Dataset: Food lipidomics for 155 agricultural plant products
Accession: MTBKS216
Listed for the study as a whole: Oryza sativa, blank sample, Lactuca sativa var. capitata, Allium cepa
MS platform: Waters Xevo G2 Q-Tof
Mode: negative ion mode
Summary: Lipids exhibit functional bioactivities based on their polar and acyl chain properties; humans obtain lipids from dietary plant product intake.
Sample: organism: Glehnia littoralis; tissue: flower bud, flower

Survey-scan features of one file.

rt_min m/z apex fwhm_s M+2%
0.11 219.8455 1.3e3 3 -
0.15 178.8436 1.6e3 2 -
0.20 219.8442 2.1e3 6 -
0.25 609.1469 4.1e4 8 8
0.25 341.1094 5.0e3 7 -
0.25 179.0558 2.8e3 7 -
0.25 608.1357 2.5e3 8 -
0.25 113.0230 1.9e3 4 -
0.25 367.1062 1.4e3 7 -
0.25 339.0742 1.2e3 7 -
0.27 463.0890 1.2e4 8 -
0.27 173.0091 1.0e4 6 -
0.27 142.9980 7.9e3 6 -
0.27 482.2198 6.1e3 8 24
0.27 112.9868 6.0e3 6 -
0.27 643.2033 5.8e3 6 -
0.27 593.1515 4.0e3 7 -
0.27 423.1276 3.8e3 6 -
0.27 603.1737 3.8e3 7 -
0.27 659.1985 2.8e3 6 -
0.27 251.0546 2.2e3 6 -
0.27 461.0738 2.0e3 6 -
0.27 261.0786 1.8e3 6 -
0.27 454.1431 1.4e3 7 -
0.27 143.0339 1.2e3 7 -
0.27 629.1855 1.0e3 6 -
0.27 376.1773 9.6e2 6 -
0.30 245.0823 9.9e3 5 -
0.30 437.1468 7.6e3 6 -
0.30 377.0886 3.5e3 6 -
0.30 193.0499 3.4e3 8 -
0.30 191.0544 3.1e3 9 -
0.30 466.2246 2.8e3 8 -
0.30 161.0252 2.6e3 6 -
0.30 353.0874 2.1e3 9 -
0.30 221.0441 1.3e3 7 -
0.30 243.0660 1.0e3 7 -
0.34 191.0227 1.4e3 7 -
0.34 100.9334 1.1e3 10 -
0.35 301.0340 3.4e3 8 -
0.35 515.1189 2.0e3 10 -
0.35 158.9727 9.6e2 7 -
0.38 529.2263 1.1e3 9 -
0.41 102.9468 1.2e3 3 -
0.41 134.8653 1.1e3 4 -
0.41 132.8681 1.0e3 4 -
0.49 696.0271 1.2e3 6 -
0.51 723.1735 1.3e3 8 -
0.52 216.0062 9.4e4 9 2
0.52 450.2280 8.1e3 5 9
0.52 241.0864 3.8e3 6 -
0.52 285.0777 3.2e3 6 -
0.52 513.2237 2.8e3 6 -
0.52 158.9766 1.4e3 9 -
0.52 206.9701 1.2e3 5 -
0.54 178.8417 6.3e3 14 -
0.54 100.9330 1.7e3 8 -
0.54 539.1212 1.0e3 6 -
0.57 339.1252 1.1e3 8 -
0.58 229.0867 6.0e4 7 2
0.59 174.0321 1.8e3 8 -
0.61 176.8435 4.0e3 14 -
0.61 180.8396 3.8e3 13 -
0.61 461.1258 1.0e3 6 -
0.64 219.8461 3.3e3 6 -
0.64 221.8429 2.1e3 15 -
0.68 293.1764 1.5e3 3 -
0.68 255.8237 1.0e3 6 -
0.71 257.8208 1.1e3 5 -
0.73 259.0975 3.1e3 11 -
0.75 219.8472 1.6e3 3 -
0.80 219.8453 1.5e3 14 -
0.94 221.8404 1.1e3 5 -
0.95 197.8083 1.0e3 21 -
1.03 197.8116 1.0e3 4 -
1.04 180.8399 1.6e3 3 -
1.11 513.9792 1.3e3 3 -
1.11 515.9835 1.1e3 4 -
1.12 313.1418 1.0e3 5 -
1.15 216.0062 4.1e4 8 3
1.15 162.8386 9.9e2 7 -
1.16 309.1517 2.0e3 9 -
1.17 353.1387 1.3e3 8 -
1.18 421.1466 1.2e3 3 -
1.18 644.2091 1.1e3 2 -
1.22 471.1232 9.5e2 5 -
1.22 480.0260 1.1e3 7 -
1.23 176.8434 3.7e3 13 -
1.23 158.9752 1.0e3 15 -
1.23 422.0087 1.4e3 10 -
1.24 180.8398 2.9e3 10 -
1.24 646.2115 1.0e3 6 -
1.24 311.1667 1.0e3 3 -
1.25 420.0107 1.5e3 10 -
1.25 257.8186 1.4e3 4 -
1.26 178.8417 6.9e3 13 -
1.26 197.8082 1.4e3 2 -
1.30 257.8213 1.5e3 3 -
1.30 255.8238 1.2e3 11 -
1.32 100.9337 1.8e3 16 -
1.33 430.0388 1.2e3 2 -
1.34 180.8392 2.0e3 3 -
1.34 257.8175 1.1e3 5 -
1.35 255.8211 1.3e3 4 -
1.36 257.8213 1.1e3 2 -
1.36 219.8453 3.2e3 14 73
1.38 221.8407 1.5e3 2 -
1.38 197.8075 1.1e3 8 -
1.42 195.8117 9.8e2 2 -
1.46 197.8074 1.0e3 4 -
1.47 221.8421 2.0e3 7 -
1.49 617.3314 1.2e3 2 -
1.50 616.3278 1.8e3 8 -
1.51 219.8451 2.0e3 5 -
1.56 176.8434 1.6e3 11 -
1.57 180.8403 1.3e3 10 -
1.57 221.8439 1.2e3 5 -
1.59 666.0540 1.1e3 2 -
1.61 221.8409 1.1e3 5 -
1.62 195.8111 1.0e3 3 -
1.64 666.0631 1.1e3 4 -
1.65 195.8145 1.0e3 2 -
1.69 195.8096 1.0e3 2 -
1.71 176.8438 1.5e3 13 -
1.72 476.2774 1.6e3 5 -
1.72 564.3303 1.1e3 5 -
1.73 221.8438 1.1e3 11 -
1.75 158.9766 9.9e2 5 -
1.75 564.3406 1.0e3 2 -
1.77 219.8463 1.4e3 3 -
1.81 485.2828 1.3e4 4 6
1.88 197.8075 1.5e3 4 -
1.89 180.8402 9.9e2 16 -
1.90 219.8457 2.0e3 10 -
1.93 452.2808 1.9e3 2 -
1.93 195.8118 1.0e3 11 -
1.95 219.8439 1.6e3 2 -
1.98 219.8462 1.4e3 3 -
1.99 221.8460 1.3e3 3 -
2.02 197.8073 1.4e3 5 -
2.02 197.8118 1.0e3 2 -
2.03 381.2085 1.2e3 2 -
2.05 219.8456 3.1e3 8 -
2.06 178.8422 6.2e3 6 -
2.08 109.0417 1.1e3 2 -
2.08 221.8443 1.9e3 6 -
2.09 221.8416 2.4e3 4 -
2.09 289.1787 9.6e2 2 -
2.10 100.9341 3.1e3 7 -
2.10 455.1311 1.1e3 4 -
2.12 176.8441 4.4e3 6 -
2.12 180.8402 3.2e3 6 -
2.13 158.9765 1.7e3 7 -
2.15 197.8095 1.4e3 8 -
2.17 610.3719 1.5e4 5 6
2.17 493.2942 4.2e3 5 -
2.17 600.3458 1.1e3 6 -
2.18 627.3597 9.5e2 5 -
2.19 550.3499 1.9e3 5 -
2.20 195.8121 1.4e3 6 -
2.27 197.8065 1.7e3 4 -
2.27 271.2273 1.6e3 3 -
2.28 195.8107 1.1e3 2 -
2.29 158.9731 1.1e3 3 -
2.37 195.8121 9.8e2 3 -
2.47 180.8407 1.3e3 6 -
2.47 255.8201 1.0e3 4 -
2.48 219.8449 2.4e3 7 -
2.48 221.8422 1.5e3 6 -
2.48 257.8193 1.0e3 5 -
2.48 255.8234 1.0e3 2 -
2.48 195.8110 1.3e3 9 -
2.50 109.0396 1.1e3 4 -
2.51 197.8079 1.7e3 26 -
2.67 279.2327 3.7e3 3 -
2.67 379.1509 9.6e2 2 -
2.69 221.8411 1.2e3 12 -
2.70 180.8398 1.1e3 7 -
2.74 176.8409 1.7e3 3 -
2.77 176.8442 1.2e3 3 -
2.77 158.9763 1.5e3 3 -
2.78 326.2249 3.8e3 3 -
2.82 195.8108 1.2e3 16 -
2.88 197.8083 1.6e3 5 -
2.92 195.8123 1.5e3 13 -
2.92 221.8439 1.2e3 6 13
2.94 176.8439 1.5e3 28 -
2.98 281.2510 1.8e3 1 -
3.01 219.8461 1.6e3 7 -
3.05 320.7139 1.0e3 2 -
3.06 281.2500 2.4e3 3 -
3.07 281.2469 3.0e3 3 -
3.07 327.2890 1.4e3 4 -
3.08 858.5509 3.0e3 4 -
3.09 195.8113 1.3e3 4 -
3.10 859.5509 1.7e3 5 -
3.16 620.4285 1.2e3 4 -
3.17 219.8448 1.4e3 6 -
3.18 619.4235 3.8e3 3 -
3.19 853.4961 1.2e3 4 -
3.21 837.4836 1.3e3 3 -
3.22 197.8084 1.7e3 6 -
3.23 835.5562 1.3e3 3 -
3.23 835.5662 1.0e3 3 -
3.24 176.8466 1.5e3 2 -
3.24 834.5507 3.0e3 4 -
3.25 597.3873 1.8e3 3 18
3.26 953.5528 1.9e3 3 30
3.26 219.8478 1.1e3 2 -
3.26 178.8422 2.2e3 79 -
3.26 607.4235 4.6e3 3 -
3.29 619.4223 1.1e4 4 -
3.30 609.3904 2.1e3 3 -
3.31 609.3973 2.0e3 5 48
3.33 736.4929 1.4e3 2 -
3.34 829.4883 6.4e3 4 19
3.35 283.2624 1.1e3 4 -
3.36 176.8453 1.1e3 8 -
3.36 180.8401 9.9e2 33 -
3.38 839.4991 4.3e3 4 -
3.39 621.4384 2.3e4 4 15
3.40 611.4094 5.9e3 4 38
3.41 855.5039 4.1e3 4 -
3.43 158.9750 1.9e3 6 -
3.45 425.3634 1.8e3 2 -
3.46 195.8116 9.9e2 5 -
3.48 738.5089 1.3e4 5 13
3.48 705.4487 1.3e3 4 -
3.51 791.4981 7.6e4 5 -
3.51 981.5811 6.0e4 5 -
3.51 815.4985 1.7e4 6 20
3.51 793.5041 1.3e4 5 -
3.51 808.4880 9.5e3 5 -
3.51 782.4752 2.5e3 5 -
3.51 158.9762 2.0e3 13 -
3.51 745.4878 1.9e3 7 -
3.51 973.5516 1.7e3 6 -
3.54 831.5042 1.6e4 7 14
3.54 983.5871 1.2e4 7 -
3.54 998.5726 3.8e3 7 -
3.54 972.5609 1.7e3 5 -
3.54 995.5981 1.2e3 8 -
3.54 1096.5567 9.7e2 7 -
3.57 411.3842 8.2e3 4 -
3.57 858.5226 5.5e3 5 -
3.57 841.5135 5.4e3 6 -
3.57 819.5063 4.8e3 7 -
3.57 741.4651 1.2e3 9 -
3.61 355.3215 6.1e3 5 -
3.61 822.5264 5.3e3 6 -
3.61 734.4755 3.6e3 5 18
3.61 807.5044 1.1e3 6 -
3.61 857.5163 6.5e3 6 -
3.61 681.4517 2.5e3 4 -
3.61 742.5437 1.1e3 8 -
3.63 743.4877 1.7e4 4 11
3.64 767.5282 3.1e3 4 -
3.64 740.5284 3.0e3 7 -
3.64 1475.0442 1.8e3 6 -
3.67 777.5571 2.3e4 4 7
3.67 817.5161 2.0e4 7 -
3.67 731.5509 1.7e4 6 -
3.67 890.5304 9.8e3 6 -
3.67 1550.0747 6.3e3 6 -
3.67 707.4634 4.1e3 9 23
3.67 768.5224 4.0e3 4 -
3.67 770.5224 1.2e3 4 -
3.70 707.4721 2.7e3 9 -
3.70 937.5897 1.1e3 7 -
3.74 833.5192 1.3e5 6 15
3.74 983.5963 7.8e3 7 -
3.74 931.4848 2.3e3 8 -
3.74 844.5328 1.3e3 12 -
3.74 845.5217 1.0e3 10 -
3.75 798.5293 5.3e3 8 -
3.75 710.4766 3.1e3 7 -
3.78 819.5271 8.7e4 6 15
3.78 809.5010 5.7e3 6 -
3.78 369.3377 4.9e3 8 -
3.78 811.5010 2.7e3 9 -
3.78 773.5202 2.3e3 5 -
3.78 858.5399 1.0e3 4 -
3.81 745.5044 4.6e4 7 13
3.81 824.5427 1.1e4 13 -
3.81 859.5375 9.8e3 7 -
3.81 793.5163 6.5e3 5 -
3.81 1521.0227 3.2e3 9 -
3.81 778.5649 2.7e3 8 -
3.84 824.5460 9.1e3 14 -
3.84 505.4288 8.4e3 5 -
3.84 736.4959 6.6e3 6 -
3.84 683.4710 3.4e3 8 -
3.87 709.4823 2.6e4 8 11
3.87 959.5950 2.0e4 7 -
3.87 848.5387 2.6e3 7 -
3.87 671.4711 2.2e3 12 -
3.87 976.5810 1.8e3 11 -
3.87 719.4850 1.5e3 8 -
3.89 985.6114 1.8e4 5 17
3.89 760.5581 5.1e3 12 -
3.89 750.5291 2.3e3 8 -
3.89 671.4640 2.1e3 17 -
3.89 777.5499 1.7e3 7 -
3.89 975.5776 1.3e3 8 -
3.89 715.5558 1.3e3 10 -
3.89 874.5395 9.6e2 10 -
3.92 439.4170 3.0e4 5 -
3.92 835.5357 3.0e4 10 15
3.95 721.5046 3.3e4 5 -
3.98 821.5426 1.8e4 7 18
3.98 800.5454 8.1e3 7 -
3.98 383.3531 7.5e3 6 -
4.01 826.5603 5.6e4 10 -
4.01 685.4812 4.5e4 8 12
4.01 700.4963 2.8e3 6 -
4.01 845.5519 1.0e3 9 -
4.01 1467.0577 1.0e3 14 -
4.01 830.5669 1.0e3 6 -
4.04 738.5087 3.8e4 8 -
4.04 747.5181 2.0e4 8 10
4.04 861.5509 1.3e4 10 14
4.04 789.5420 1.5e3 16 -
4.07 961.6088 1.5e4 8 -
4.11 486.4328 3.7e4 6 -
4.11 711.4961 9.0e3 13 -
4.11 693.4555 1.1e3 8 -
4.14 792.5312 1.0e3 8 45
4.16 802.5600 1.3e5 8 16
4.16 1560.1228 6.2e3 3 -
4.16 797.5455 3.6e3 6 -
4.16 816.5732 2.0e3 6 -
4.16 773.5288 1.0e3 11 -
4.18 699.4965 1.0e3 8 -
4.19 714.5081 8.3e4 7 11
4.19 1472.0682 4.1e3 5 -
4.19 1430.0142 3.3e3 8 -
4.21 533.4583 2.3e4 6 -
4.21 823.5578 1.2e4 7 13
4.21 1493.0647 2.6e3 10 -
4.21 1432.0298 1.2e3 4 -
4.24 1586.1654 1.2e3 8 -
4.24 1498.0879 1.1e3 10 52
4.27 828.5764 2.9e4 10 14
4.27 740.5237 1.7e4 8 -
4.27 687.4981 9.5e3 7 11
4.27 790.5589 1.0e3 7 -
4.30 500.4487 6.4e3 5 -
4.30 963.6225 4.4e3 7 -
4.30 749.5334 4.1e3 7 -
4.30 575.4690 3.0e3 10 -
4.34 467.4472 1.8e4 5 -
4.34 863.5631 2.0e3 10 -
4.35 766.5396 6.5e3 9 -
4.35 854.5942 1.9e3 6 -
4.38 713.5123 8.0e3 9 -
4.38 778.5587 1.3e3 6 -
4.40 799.5582 7.0e3 5 19
4.40 816.5710 5.8e3 8 -
4.40 728.5277 3.8e3 6 13
4.40 698.4731 1.4e3 12 -
4.44 989.6418 4.5e3 6 -
4.44 842.5893 1.9e3 10 -
4.44 411.3843 1.3e3 8 -
4.45 794.5488 9.5e2 12 -
4.47 804.5750 3.2e4 10 16
4.47 716.5233 1.8e4 7 12
4.47 951.5115 1.3e4 5 31
4.47 825.5711 6.1e3 5 -
4.47 807.5799 1.1e3 13 -
4.52 514.4631 2.5e4 5 -
4.52 560.4702 5.3e3 6 -
4.56 814.5598 4.4e3 10 -
4.58 673.4749 1.2e3 10 -
4.58 821.5609 1.1e3 14 -
4.60 830.5918 3.0e4 12 14
4.60 502.4035 2.2e3 5 -
4.60 1528.1368 1.4e3 7 66
4.62 742.5394 1.8e4 7 15
4.64 770.5701 1.9e3 8 -
4.67 768.5591 3.2e3 5 -
4.67 715.5199 1.2e3 11 -
4.67 847.5787 1.1e3 13 -
4.68 581.5268 3.5e3 5 9
4.68 768.5523 2.7e3 6 -
4.69 367.3616 2.9e3 7 -
4.69 368.3604 1.3e3 3 -
4.69 819.5795 1.2e3 4 -
4.70 367.3574 3.2e3 5 -
4.70 821.5730 1.3e3 5 27
4.71 672.4693 2.9e3 42 -
4.71 698.4852 2.8e3 45 -
4.71 818.5860 1.4e3 6 -
4.72 339.3278 1.0e3 3 -
4.73 531.4390 2.3e3 6 -
4.74 951.5125 3.1e3 5 42
4.74 528.4761 1.5e3 4 -
4.74 669.4594 9.5e2 3 -
4.75 828.5814 3.5e3 13 -
4.76 528.4811 2.0e3 3 -
4.76 856.6103 1.0e3 5 -
